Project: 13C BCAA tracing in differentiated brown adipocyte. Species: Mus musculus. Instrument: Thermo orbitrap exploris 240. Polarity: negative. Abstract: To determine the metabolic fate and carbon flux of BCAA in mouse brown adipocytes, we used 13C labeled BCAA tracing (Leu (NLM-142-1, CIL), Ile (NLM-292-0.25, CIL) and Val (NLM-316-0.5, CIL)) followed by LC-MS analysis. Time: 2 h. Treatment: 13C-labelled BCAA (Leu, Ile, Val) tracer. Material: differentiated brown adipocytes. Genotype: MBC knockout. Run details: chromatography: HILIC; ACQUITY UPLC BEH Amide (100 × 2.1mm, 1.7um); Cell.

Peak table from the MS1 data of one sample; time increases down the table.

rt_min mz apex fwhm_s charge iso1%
0.75 243.899 6.4e5 6 - -
0.75 401.898 5.5e5 3 - -
0.75 417.873 4.1e5 3 - -
0.75 284.970 3.7e5 5 - -
0.75 245.895 2.6e5 3 - -
0.75 116.973 2.6e5 15 - -
0.75 235.974 2.0e5 5 - -
0.75 486.876 1.9e5 3 - -
0.75 502.851 1.4e5 3 - -
0.75 522.948 1.4e5 3 - -
0.75 205.959 1.2e5 9 - -
0.75 148.970 1.2e5 10 - -
0.75 437.970 1.0e5 4 - -
0.75 193.051 1.0e5 3 - -
0.75 222.953 9.0e4 15 - -
0.77 162.940 5.6e5 33 - -
0.77 332.895 4.3e5 5 - -
0.77 161.914 3.2e5 5 - -
0.77 287.945 2.8e5 5 - -
0.77 253.112 2.6e5 6 - -
0.77 286.968 2.5e5 5 - -
0.77 124.984 2.2e5 6 - -
0.77 247.918 2.0e5 6 - -
0.77 169.017 1.9e5 5 - -
0.77 289.942 1.8e5 4 - -
0.77 162.971 1.3e5 6 - -
0.77 433.846 1.0e5 3 - -
0.78 163.040 4.0e5 9 1 11
0.78 179.038 3.0e5 9 - -
0.78 126.936 2.6e5 10 - -
0.78 292.015 1.9e5 7 - -
0.78 355.010 1.3e5 7 - -
0.78 357.007 8.9e4 4 - -
0.78 237.080 8.7e4 9 - -
0.78 260.926 6.4e4 8 - -
0.79 204.981 8.6e5 6 1 6
0.79 192.946 3.2e5 3 - -
0.79 156.964 1.4e5 3 - -
0.79 131.062 1.0e5 3 - -
0.79 92.928 9.8e4 16 - -
0.79 262.923 8.9e4 7 - -
0.79 302.057 7.4e4 5 - -
0.79 289.959 6.4e4 5 - -
0.79 196.994 6.4e4 8 - -
0.79 314.928 6.3e4 5 - -
0.81 299.082 1.9e5 8 - -
0.81 361.032 1.3e5 8 - -
0.81 211.059 1.2e5 14 - -
0.81 135.064 1.1e5 4 - -
0.81 112.052 8.1e4 32 - -
0.81 214.033 7.9e4 12 - -
0.81 228.034 7.6e4 7 - -
0.81 248.080 7.0e4 6 - -
0.81 293.065 6.6e4 8 - -
0.82 189.955 8.8e5 3 - -
0.82 193.034 6.3e5 11 - -
0.82 233.053 2.5e5 11 - -
0.82 463.283 1.3e5 9 - -
0.82 375.144 9.6e4 11 - -
0.82 219.050 9.4e4 13 - -
0.82 363.029 8.2e4 8 - -
0.82 239.096 6.6e4 9 - -
0.82 175.068 6.2e4 8 - -
0.84 116.929 8.3e5 6 - -
0.84 119.947 5.7e5 18 - -
0.84 305.031 1.2e5 11 - -
0.84 216.076 1.2e5 7 - -
0.84 563.390 8.1e4 9 - -
0.85 379.252 4.0e5 6 - -
0.85 113.991 2.8e5 7 - -
0.85 279.233 1.7e5 7 - -
0.85 202.091 1.5e5 6 - -
0.85 209.009 1.3e5 13 - -
0.85 273.111 1.1e5 16 - -
0.85 278.012 1.1e5 9 - -
0.85 263.129 6.4e4 9 - -
0.87 236.027 2.5e5 14 - -
0.87 195.032 1.9e5 11 - -
0.87 269.249 1.5e5 6 - -
0.87 378.118 1.4e5 7 - -
0.87 349.205 1.2e5 4 - -
0.87 451.206 8.9e4 6 - -
0.87 404.975 7.6e4 10 - -
0.87 202.103 7.3e4 12 - -
0.88 351.220 8.3e5 7 1 15
0.88 137.941 2.1e5 23 - -
0.88 129.058 1.7e5 4 - -
0.88 413.298 1.3e5 4 - -
0.88 184.938 1.0e5 18 - -
0.88 457.303 8.3e4 12 - -
0.88 94.925 7.4e4 16 - -
0.88 406.972 6.8e4 10 - -
0.88 521.056 6.2e4 5 - -
0.89 116.929 8.1e5 5 - -
0.89 241.217 4.9e5 4 - -
0.89 135.071 3.3e5 10 - -
0.89 231.064 2.1e5 17 - -
0.89 309.115 2.0e5 11 - -
0.89 505.082 1.2e5 5 - -
0.89 239.202 1.2e5 4 - -
